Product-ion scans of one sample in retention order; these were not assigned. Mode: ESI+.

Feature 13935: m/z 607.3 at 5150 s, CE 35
pk 606.8 100

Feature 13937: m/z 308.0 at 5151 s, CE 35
pk 207.8 100 | pk 280.8 32

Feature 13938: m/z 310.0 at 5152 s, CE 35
pk 289.3 55 | pk 291.9 100

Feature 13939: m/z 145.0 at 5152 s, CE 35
pk 144.5 100 | pk 145.4 3

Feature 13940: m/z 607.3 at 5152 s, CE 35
pk 606.8 100

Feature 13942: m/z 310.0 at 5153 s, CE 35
pk 281.8 62 | pk 288.7 67 | pk 289.9 100

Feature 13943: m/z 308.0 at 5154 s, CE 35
pk 151.8 19 | pk 279.7 100 | pk 280.8 58 | pk 289.7 28 | pk 290.7 20

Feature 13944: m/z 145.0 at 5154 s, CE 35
pk 144.5 100 | pk 145.5 3

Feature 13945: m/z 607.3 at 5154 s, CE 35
pk 606.9 100

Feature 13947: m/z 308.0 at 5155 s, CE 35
pk 196.8 56 | pk 215.9 82 | pk 265.9 100 | pk 280.7 64 | pk 289.7 89

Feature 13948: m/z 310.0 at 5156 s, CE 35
pk 267.8 100 | pk 291.1 21 | pk 292.2 21

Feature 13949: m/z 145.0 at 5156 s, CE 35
pk 144.5 100

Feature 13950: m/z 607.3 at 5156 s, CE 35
pk 606.9 100

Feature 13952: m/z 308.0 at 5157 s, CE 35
pk 291.1 100

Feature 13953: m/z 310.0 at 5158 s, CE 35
pk 244.0 15 | pk 267.7 100 | pk 283.8 5 | pk 291.7 54

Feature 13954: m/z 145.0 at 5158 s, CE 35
pk 144.4 100

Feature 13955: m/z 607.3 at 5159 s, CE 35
pk 607.0 100

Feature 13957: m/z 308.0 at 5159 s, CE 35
pk 219.8 46 | pk 226.8 11 | pk 266.7 58 | pk 279.8 98 | pk 289.7 11 | pk 290.8 100 | pk 293.3 21

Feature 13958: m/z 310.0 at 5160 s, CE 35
pk 267.7 47 | pk 268.7 51 | pk 281.8 12 | pk 283.8 9 | pk 291.9 20 | pk 298.9 100

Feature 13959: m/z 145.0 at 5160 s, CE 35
pk 144.5 100

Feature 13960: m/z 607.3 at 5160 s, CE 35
pk 606.9 100

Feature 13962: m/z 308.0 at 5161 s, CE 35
pk 277.8 100 | pk 280.3 91 | pk 281.8 61 | pk 288.8 33

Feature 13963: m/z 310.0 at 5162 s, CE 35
pk 289.8 100

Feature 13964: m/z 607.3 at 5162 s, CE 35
pk 606.9 100

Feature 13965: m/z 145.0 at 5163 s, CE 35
pk 144.4 100

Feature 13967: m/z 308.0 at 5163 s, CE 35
pk 243.3 1 | pk 280.0 1 | pk 307.6 100

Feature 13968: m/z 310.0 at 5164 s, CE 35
pk 197.8 28 | pk 279.8 46 | pk 291.9 100

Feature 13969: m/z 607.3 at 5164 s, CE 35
pk 606.9 100

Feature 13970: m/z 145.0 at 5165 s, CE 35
pk 144.4 100

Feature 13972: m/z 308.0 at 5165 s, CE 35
pk 219.8 15 | pk 265.8 100 | pk 266.7 24 | pk 280.7 7 | pk 290.0 31

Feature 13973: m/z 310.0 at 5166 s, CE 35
pk 268.7 72 | pk 281.9 70 | pk 289.9 31 | pk 291.7 100

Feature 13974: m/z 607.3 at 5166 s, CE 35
pk 606.9 100

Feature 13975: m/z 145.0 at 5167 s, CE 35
pk 144.5 100

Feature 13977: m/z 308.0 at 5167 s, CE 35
pk 287.3 100 | pk 305.8 22

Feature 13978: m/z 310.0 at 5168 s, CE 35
pk 189.8 12 | pk 281.7 64 | pk 282.7 32 | pk 283.8 38 | pk 287.8 80 | pk 289.8 24 | pk 291.7 28 | pk 292.8 100

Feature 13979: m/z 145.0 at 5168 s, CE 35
pk 142.9 100

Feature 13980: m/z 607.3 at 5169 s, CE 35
pk 606.9 100

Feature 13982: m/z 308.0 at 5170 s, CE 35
pk 280.3 36 | pk 290.8 100

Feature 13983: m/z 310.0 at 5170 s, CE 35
pk 249.8 30 | pk 268.9 23 | pk 281.8 100 | pk 282.7 24 | pk 291.7 35 | pk 299.8 18

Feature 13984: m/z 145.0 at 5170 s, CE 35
pk 135.0 100

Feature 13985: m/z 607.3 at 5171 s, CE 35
pk 606.9 100

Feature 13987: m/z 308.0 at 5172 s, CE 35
pk 258.9 11 | pk 279.7 100

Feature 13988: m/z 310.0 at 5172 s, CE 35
pk 265.7 21 | pk 281.9 100

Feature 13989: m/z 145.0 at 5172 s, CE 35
pk 144.4 100

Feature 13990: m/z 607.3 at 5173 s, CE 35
pk 606.9 100

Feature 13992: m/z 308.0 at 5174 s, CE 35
pk 236.9 57 | pk 279.7 100 | pk 297.9 94

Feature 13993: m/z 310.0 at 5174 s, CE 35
pk 250.8 11 | pk 267.8 100 | pk 268.8 27 | pk 275.1 4 | pk 291.7 8 | pk 292.8 4

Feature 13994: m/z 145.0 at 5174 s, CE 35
pk 144.4 100 | pk 145.5 4

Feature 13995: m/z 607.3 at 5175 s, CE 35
pk 606.8 100

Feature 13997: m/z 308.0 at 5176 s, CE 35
pk 265.7 84 | pk 266.8 39 | pk 287.1 100 | pk 289.7 29 | pk 296.0 71

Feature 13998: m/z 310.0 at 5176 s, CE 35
pk 281.8 82 | pk 282.8 100

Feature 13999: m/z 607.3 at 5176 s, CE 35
pk 606.8 100

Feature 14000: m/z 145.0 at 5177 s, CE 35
pk 144.5 100 | pk 145.5 3

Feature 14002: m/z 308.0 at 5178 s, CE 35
pk 279.9 100

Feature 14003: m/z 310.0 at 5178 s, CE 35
pk 291.9 83 | pk 300.3 100

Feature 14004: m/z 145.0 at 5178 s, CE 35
pk 144.5 100

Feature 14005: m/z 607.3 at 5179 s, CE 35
pk 606.9 100

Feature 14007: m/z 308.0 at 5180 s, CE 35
pk 265.3 100 | pk 280.3 32

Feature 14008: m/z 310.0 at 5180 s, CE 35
pk 268.8 52 | pk 288.9 100

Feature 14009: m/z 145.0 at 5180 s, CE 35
pk 144.5 100

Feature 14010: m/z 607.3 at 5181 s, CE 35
pk 606.9 100

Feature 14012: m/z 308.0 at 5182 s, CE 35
pk 307.5 100

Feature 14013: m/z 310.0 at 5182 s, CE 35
pk 267.8 100 | pk 268.7 43 | pk 281.7 87 | pk 292.1 21

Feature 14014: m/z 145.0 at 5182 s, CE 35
pk 144.4 100 | pk 145.5 4

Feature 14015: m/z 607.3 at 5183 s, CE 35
pk 606.8 100

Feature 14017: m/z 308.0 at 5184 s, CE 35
pk 231.9 100

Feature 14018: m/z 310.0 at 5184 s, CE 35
pk 243.8 27 | pk 281.9 57 | pk 289.2 74 | pk 297.8 40 | pk 300.4 100

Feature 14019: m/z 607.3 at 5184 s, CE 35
pk 606.9 100

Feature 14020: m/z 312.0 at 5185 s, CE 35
pk 270.9 41 | pk 291.0 100

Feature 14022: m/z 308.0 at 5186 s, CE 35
pk 239.9 34 | pk 266.8 48 | pk 280.7 100

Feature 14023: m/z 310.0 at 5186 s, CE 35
pk 281.7 100 | pk 283.0 46 | pk 292.9 9

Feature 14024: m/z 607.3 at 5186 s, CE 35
pk 606.9 100

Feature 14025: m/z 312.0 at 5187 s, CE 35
pk 262.8 1 | pk 282.9 1 | pk 291.8 1 | pk 293.9 1 | pk 311.6 100

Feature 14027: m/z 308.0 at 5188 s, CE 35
pk 266.8 24 | pk 290.0 24 | pk 290.9 100

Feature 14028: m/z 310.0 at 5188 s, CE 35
pk 221.0 100 | pk 268.7 28 | pk 281.8 20 | pk 282.8 29 | pk 289.7 34 | pk 291.9 16

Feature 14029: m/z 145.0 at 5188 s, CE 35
pk 144.5 100

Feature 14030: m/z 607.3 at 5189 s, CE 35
pk 606.9 100

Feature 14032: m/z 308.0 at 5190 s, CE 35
pk 247.7 66 | pk 279.7 79 | pk 281.8 100

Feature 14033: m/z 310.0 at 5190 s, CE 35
pk 292.9 100

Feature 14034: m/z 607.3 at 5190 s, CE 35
pk 606.9 100

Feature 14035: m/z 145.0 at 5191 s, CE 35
pk 144.5 100 | pk 145.4 3

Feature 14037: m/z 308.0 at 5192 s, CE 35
pk 243.9 37 | pk 279.9 100 | pk 280.7 17 | pk 289.7 50

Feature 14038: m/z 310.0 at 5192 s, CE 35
pk 281.8 100 | pk 283.2 88 | pk 286.2 34 | pk 291.9 86

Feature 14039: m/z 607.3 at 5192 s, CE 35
pk 606.8 100

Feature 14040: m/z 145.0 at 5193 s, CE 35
pk 144.5 100

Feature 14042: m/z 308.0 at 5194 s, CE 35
pk 290.1 100

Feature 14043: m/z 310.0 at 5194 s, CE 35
pk 282.0 32 | pk 292.0 100 | pk 292.8 77

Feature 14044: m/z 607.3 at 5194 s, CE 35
pk 606.9 100

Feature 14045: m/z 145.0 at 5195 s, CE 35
pk 144.4 100

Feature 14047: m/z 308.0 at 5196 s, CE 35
pk 289.8 39 | pk 291.1 100

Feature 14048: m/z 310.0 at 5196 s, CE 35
pk 249.9 28 | pk 291.7 100

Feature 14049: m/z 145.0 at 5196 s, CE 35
pk 144.5 100 | pk 145.5 4

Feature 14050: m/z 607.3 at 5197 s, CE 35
pk 606.9 100

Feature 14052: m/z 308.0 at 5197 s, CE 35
pk 256.1 64 | pk 265.0 31 | pk 266.0 100 | pk 279.9 33

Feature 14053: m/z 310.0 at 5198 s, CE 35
pk 283.0 100

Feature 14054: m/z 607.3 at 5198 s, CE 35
pk 606.9 100

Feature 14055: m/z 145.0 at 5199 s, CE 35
pk 144.5 100

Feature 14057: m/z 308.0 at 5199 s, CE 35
pk 243.7 36 | pk 265.8 100 | pk 282.0 52 | pk 289.7 38

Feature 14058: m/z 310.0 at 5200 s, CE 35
pk 268.8 17 | pk 289.9 79 | pk 291.8 100

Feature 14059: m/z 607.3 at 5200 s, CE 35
pk 606.9 100

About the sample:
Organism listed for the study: Solanum lycopersicum
MS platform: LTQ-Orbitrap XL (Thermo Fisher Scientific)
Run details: cultivar: Micro-Tom; dev stage: stage 3 fruit; ecotype: Micro-Tom
Dataset: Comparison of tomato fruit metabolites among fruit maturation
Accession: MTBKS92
